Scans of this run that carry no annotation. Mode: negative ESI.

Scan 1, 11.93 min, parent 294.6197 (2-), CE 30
peakList = [(294.619, 100), (360.222, 26), (79.957, 25), (229.018, 11), (149.061, 7), (361.226, 5), (165.055, 2), (318.174, 2), (96.960, 2), (80.965, 1), (230.021, 1), (362.225, 1), (245.238, 1), (79.753, 1), (200.378, 1), (96.898, 1), (106.980, 1), (114.585, 1), (79.909, 1), (66.518, 1), (72.011, 1), (76.554, 1)]

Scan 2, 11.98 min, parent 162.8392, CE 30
peakList = [(162.839, 100), (97.439, 7), (68.542, 5), (61.988, 4), (68.546, 3), (108.684, 2), (105.436, 2), (57.132, 2), (155.562, 2), (63.005, 2), (77.630, 2)]

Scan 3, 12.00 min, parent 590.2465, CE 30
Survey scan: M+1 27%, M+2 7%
peakList = [(510.290, 100), (511.296, 16), (360.222, 14), (120.013, 4), (408.102, 2), (61.988, 2), (84.051, 2)]

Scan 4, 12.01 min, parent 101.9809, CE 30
peakList = [(74.515, 100)]

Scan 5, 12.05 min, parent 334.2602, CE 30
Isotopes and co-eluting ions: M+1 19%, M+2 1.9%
peakList = [(68.476, 100), (97.442, 68), (175.290, 38), (85.291, 37), (243.573, 37), (287.000, 35), (89.578, 35), (207.546, 34), (64.880, 34), (53.812, 33), (275.522, 32), (77.245, 31), (51.666, 30)]

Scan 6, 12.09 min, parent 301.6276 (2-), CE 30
peakList = [(301.627, 100), (79.957, 64), (360.222, 44), (361.226, 9), (163.076, 4), (68.474, 4), (243.033, 4), (523.295, 3), (97.438, 3), (96.960, 3), (80.965, 2), (68.471, 2), (493.429, 2), (390.009, 2), (81.953, 1), (293.346, 1), (173.444, 1), (173.639, 1), (62.722, 1), (66.237, 1)]

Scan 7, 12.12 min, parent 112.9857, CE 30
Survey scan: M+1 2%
peakList = [(69.567, 100), (69.564, 96), (101.650, 81)]

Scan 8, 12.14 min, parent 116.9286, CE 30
peakList = [(70.459, 100), (70.456, 78), (54.917, 77), (81.635, 76)]

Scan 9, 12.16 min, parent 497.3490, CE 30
peakList = [(96.960, 100), (67.951, 94), (67.947, 38), (93.933, 19)]

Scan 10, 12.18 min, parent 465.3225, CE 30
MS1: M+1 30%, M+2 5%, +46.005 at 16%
peakList = [(465.319, 100), (73.029, 61), (96.960, 29), (391.284, 5), (373.275, 5)]

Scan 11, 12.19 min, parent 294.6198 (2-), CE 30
peakList = [(294.619, 100), (360.221, 29), (79.957, 28), (229.018, 11), (149.061, 6), (227.129, 6), (361.226, 5), (68.147, 2), (165.055, 1), (106.981, 1), (68.143, 1), (318.174, 1), (97.442, 1), (509.282, 1), (228.996, 1), (135.546, 1), (178.018, 1), (124.007, 1)]

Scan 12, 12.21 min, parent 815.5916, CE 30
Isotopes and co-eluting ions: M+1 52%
peakList = [(407.280, 100), (408.283, 15), (815.591, 4)]

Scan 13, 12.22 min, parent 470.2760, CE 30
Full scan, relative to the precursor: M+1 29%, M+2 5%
peakList = [(61.988, 100)]

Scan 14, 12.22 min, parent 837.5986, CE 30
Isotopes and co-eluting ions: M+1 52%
peakList = [(837.598, 100), (407.280, 72), (408.283, 12), (429.263, 7), (93.065, 6), (343.263, 2), (363.290, 2), (411.251, 2)]

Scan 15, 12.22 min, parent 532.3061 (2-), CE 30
peakList = [(328.162, 100), (328.664, 30), (481.300, 13), (96.960, 10), (75.009, 7), (85.030, 6), (329.165, 4), (482.305, 3), (97.439, 3), (581.321, 2), (113.024, 2)]

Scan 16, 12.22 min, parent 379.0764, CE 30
peakList = [(219.026, 100), (259.039, 85), (279.045, 69), (299.051, 62), (239.033, 56), (319.057, 54), (379.076, 44), (199.020, 28), (339.063, 20), (175.036, 18), (195.042, 18), (171.025, 11), (179.031, 8), (191.031, 7), (359.070, 7), (215.050, 7), (280.048, 5), (219.004, 4), (291.234, 3), (260.043, 3), (240.037, 3), (189.035, 2), (320.060, 2), (219.049, 2), (220.030, 2), (211.038, 2), (299.017, 2)]

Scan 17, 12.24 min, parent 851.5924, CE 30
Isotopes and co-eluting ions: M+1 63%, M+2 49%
peakList = [(443.257, 100), (407.279, 33), (444.260, 17), (771.617, 7), (534.120, 6), (607.641, 5), (141.828, 5), (187.101, 5)]

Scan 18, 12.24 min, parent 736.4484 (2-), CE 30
peakList = [(328.162, 100), (328.664, 27), (481.298, 13), (407.280, 6), (329.164, 4), (657.330, 4), (581.319, 4), (482.301, 3), (1108.860, 2)]

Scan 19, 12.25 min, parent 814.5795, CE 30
peakList = [(407.280, 100)]

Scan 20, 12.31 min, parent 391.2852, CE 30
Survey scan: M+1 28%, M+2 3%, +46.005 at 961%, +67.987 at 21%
peakList = [(391.285, 100), (391.179, 1), (391.392, 1)]

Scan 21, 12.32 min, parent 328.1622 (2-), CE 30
peakList = [(328.162, 100), (96.960, 43), (75.009, 29), (481.299, 21), (85.029, 14), (113.024, 7), (581.317, 6), (68.058, 5), (482.301, 5), (95.014, 3), (57.035, 3), (535.308, 2), (319.156, 2), (509.288, 2), (71.014, 2), (97.437, 2), (72.993, 2), (97.443, 2), (582.315, 2), (87.008, 2), (83.014, 2), (112.017, 2), (115.003, 1), (197.335, 1), (54.588, 1), (53.480, 1), (59.014, 1), (600.924, 1)]

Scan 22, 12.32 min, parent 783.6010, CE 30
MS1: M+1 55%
peakList = [(391.285, 100), (392.289, 13), (409.296, 6), (783.601, 5)]

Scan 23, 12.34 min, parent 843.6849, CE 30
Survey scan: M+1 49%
peakList = [(391.286, 100), (392.290, 14), (843.678, 10), (409.292, 10), (771.907, 5), (717.209, 5), (774.212, 5), (771.746, 5), (121.030, 5), (555.715, 5), (154.121, 4), (262.777, 4)]

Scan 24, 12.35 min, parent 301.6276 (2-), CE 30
peakList = [(301.627, 100), (79.957, 52), (360.222, 38), (97.438, 9), (361.226, 6), (243.033, 3), (163.076, 3), (523.296, 3), (96.960, 2), (80.965, 2), (76.023, 2), (559.083, 2), (362.222, 2), (56.337, 1), (260.533, 1), (199.589, 1), (72.146, 1), (104.535, 1), (212.802, 1), (70.767, 1), (85.002, 1)]

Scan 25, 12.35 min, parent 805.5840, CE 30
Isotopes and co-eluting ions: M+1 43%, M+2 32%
peakList = [(805.574, 100), (391.287, 83), (772.888, 47), (306.974, 47), (118.153, 41)]

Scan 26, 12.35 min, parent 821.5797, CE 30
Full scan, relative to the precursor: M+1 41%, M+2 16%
peakList = [(821.585, 100), (61.988, 72), (772.514, 61), (407.278, 53), (590.484, 51), (423.802, 48), (206.861, 48), (600.818, 48), (513.089, 47), (215.198, 47), (531.034, 46), (120.018, 41), (336.716, 40)]

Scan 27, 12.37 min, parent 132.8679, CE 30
peakList = [(97.443, 100), (97.436, 44), (56.396, 18), (62.551, 18), (54.787, 18)]

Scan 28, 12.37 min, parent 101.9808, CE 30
peakList = [(53.045, 100), (69.388, 99), (81.274, 97), (95.148, 92)]

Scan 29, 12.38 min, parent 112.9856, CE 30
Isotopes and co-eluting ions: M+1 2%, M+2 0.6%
peakList = [(70.371, 100), (54.572, 92), (83.457, 83), (71.955, 76), (94.214, 70), (75.553, 66)]

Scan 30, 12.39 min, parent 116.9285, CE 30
peakList = [(69.584, 100), (97.442, 61), (105.726, 56), (76.307, 55), (55.746, 50), (97.373, 49), (53.074, 48)]

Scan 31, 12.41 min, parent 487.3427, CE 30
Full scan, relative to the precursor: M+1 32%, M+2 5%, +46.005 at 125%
peakList = [(487.342, 100), (487.489, 1), (487.195, 1), (487.460, 1)]

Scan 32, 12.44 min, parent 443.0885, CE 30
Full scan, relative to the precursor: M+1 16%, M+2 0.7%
peakList = [(323.051, 100), (243.026, 90), (443.088, 87), (263.032, 85), (343.057, 76), (303.045, 64), (283.039, 59), (383.070, 50), (363.064, 43), (219.043, 31), (423.081, 17), (199.036, 16), (403.076, 15), (215.031, 15), (223.020, 13), (239.049, 11), (67.969, 7), (235.038, 6), (324.055, 6), (195.025, 5), (244.030, 5), (264.037, 5), (233.041, 5), (129.019, 4), (259.056, 4), (284.042, 4), (263.004, 4), (304.049, 3)]

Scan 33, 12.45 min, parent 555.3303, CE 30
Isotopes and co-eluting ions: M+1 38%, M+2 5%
peakList = [(555.335, 100), (487.343, 68), (488.346, 8), (180.067, 6), (447.467, 4), (428.241, 4), (135.119, 4), (116.003, 3)]

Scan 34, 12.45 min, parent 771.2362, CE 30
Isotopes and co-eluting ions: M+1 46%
peakList = [(718.246, 100), (279.234, 90), (657.322, 86), (78.926, 64)]

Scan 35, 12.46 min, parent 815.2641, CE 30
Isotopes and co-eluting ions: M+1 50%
peakList = [(772.318, 100), (407.282, 97), (506.148, 91), (637.982, 88), (440.756, 81), (230.107, 71), (113.025, 71), (60.932, 70)]

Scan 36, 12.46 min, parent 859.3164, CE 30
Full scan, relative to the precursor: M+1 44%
peakList = [(407.278, 100), (713.775, 84), (537.070, 67), (652.843, 64), (486.876, 62), (493.080, 61), (75.924, 56), (115.028, 54), (77.921, 52)]

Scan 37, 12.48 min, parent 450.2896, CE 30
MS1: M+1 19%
peakList = [(450.287, 100), (68.077, 11), (50.034, 6), (79.957, 5), (106.980, 5), (73.029, 4), (78.959, 4), (428.797, 3), (168.941, 2), (50.032, 2), (143.914, 2), (112.893, 2)]

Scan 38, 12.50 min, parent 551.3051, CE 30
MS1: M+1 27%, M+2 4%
peakList = [(551.305, 100), (96.960, 2), (545.435, 1), (477.084, 1), (205.902, 1), (289.727, 1)]

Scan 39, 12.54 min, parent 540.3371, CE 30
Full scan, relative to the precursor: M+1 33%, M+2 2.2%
peakList = [(540.337, 100), (60.040, 5), (60.037, 2), (79.957, 1), (380.115, 1), (200.036, 1), (304.752, 1), (332.927, 1), (180.918, 1)]

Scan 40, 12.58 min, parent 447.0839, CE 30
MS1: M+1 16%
peakList = [(120.012, 100), (67.921, 34), (447.082, 10), (121.017, 9), (407.491, 5), (267.763, 5), (301.204, 4), (334.825, 4), (56.064, 4)]

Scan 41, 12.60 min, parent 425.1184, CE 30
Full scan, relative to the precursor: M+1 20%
peakList = [(425.117, 100), (228.204, 50), (246.724, 45)]

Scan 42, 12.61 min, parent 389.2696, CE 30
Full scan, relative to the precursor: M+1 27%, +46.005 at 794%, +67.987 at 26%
peakList = [(389.270, 100), (389.375, 1), (389.164, 1), (389.186, 1)]

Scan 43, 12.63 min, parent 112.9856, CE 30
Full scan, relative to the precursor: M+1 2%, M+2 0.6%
peakList = [(87.456, 100), (109.807, 92), (61.512, 91), (63.205, 89), (97.358, 88), (75.152, 87), (62.532, 86)]

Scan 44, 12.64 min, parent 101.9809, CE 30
peakList = [(85.348, 100), (94.365, 95), (61.083, 94), (54.746, 93), (53.206, 91), (51.574, 86)]

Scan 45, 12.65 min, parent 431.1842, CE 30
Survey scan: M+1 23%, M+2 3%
peakList = [(431.184, 100), (355.169, 31), (385.178, 22), (84.956, 6)]

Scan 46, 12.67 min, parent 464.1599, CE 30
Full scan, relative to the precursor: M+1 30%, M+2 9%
peakList = [(84.009, 100), (96.960, 29), (361.133, 15), (78.959, 4), (61.988, 2), (362.133, 2)]

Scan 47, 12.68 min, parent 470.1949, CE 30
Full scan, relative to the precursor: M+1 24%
peakList = [(84.009, 100), (415.825, 9), (135.168, 7)]

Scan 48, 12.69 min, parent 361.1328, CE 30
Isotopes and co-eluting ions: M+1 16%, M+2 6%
peakList = [(361.133, 100), (277.037, 3), (345.101, 2), (359.118, 2), (180.970, 1), (292.828, 1), (154.986, 1)]

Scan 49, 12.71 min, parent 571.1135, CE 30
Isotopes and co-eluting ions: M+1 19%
peakList = [(571.114, 100), (331.039, 51), (311.031, 45), (371.051, 44), (351.044, 42), (411.064, 40), (431.070, 37), (451.077, 33), (391.059, 28), (152.996, 25), (287.049, 21), (471.082, 20), (267.043, 18), (61.988, 18), (291.027, 15), (491.093, 15), (511.094, 13), (551.113, 12), (263.032, 10), (307.055, 10), (78.959, 9), (283.037, 7), (303.044, 6), (257.760, 6), (228.115, 6), (527.995, 5), (175.155, 5)]

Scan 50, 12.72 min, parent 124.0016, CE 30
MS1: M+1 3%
peakList = [(116.802, 100), (70.673, 95)]

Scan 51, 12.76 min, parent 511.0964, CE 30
peakList = [(283.264, 100), (68.004, 27), (152.996, 26), (227.201, 22), (452.279, 14), (78.959, 8), (511.092, 7), (273.172, 7), (61.988, 7), (284.268, 6), (471.232, 5), (159.942, 4), (446.886, 4)]

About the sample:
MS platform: Thermo Scientific Q Exactive Plus
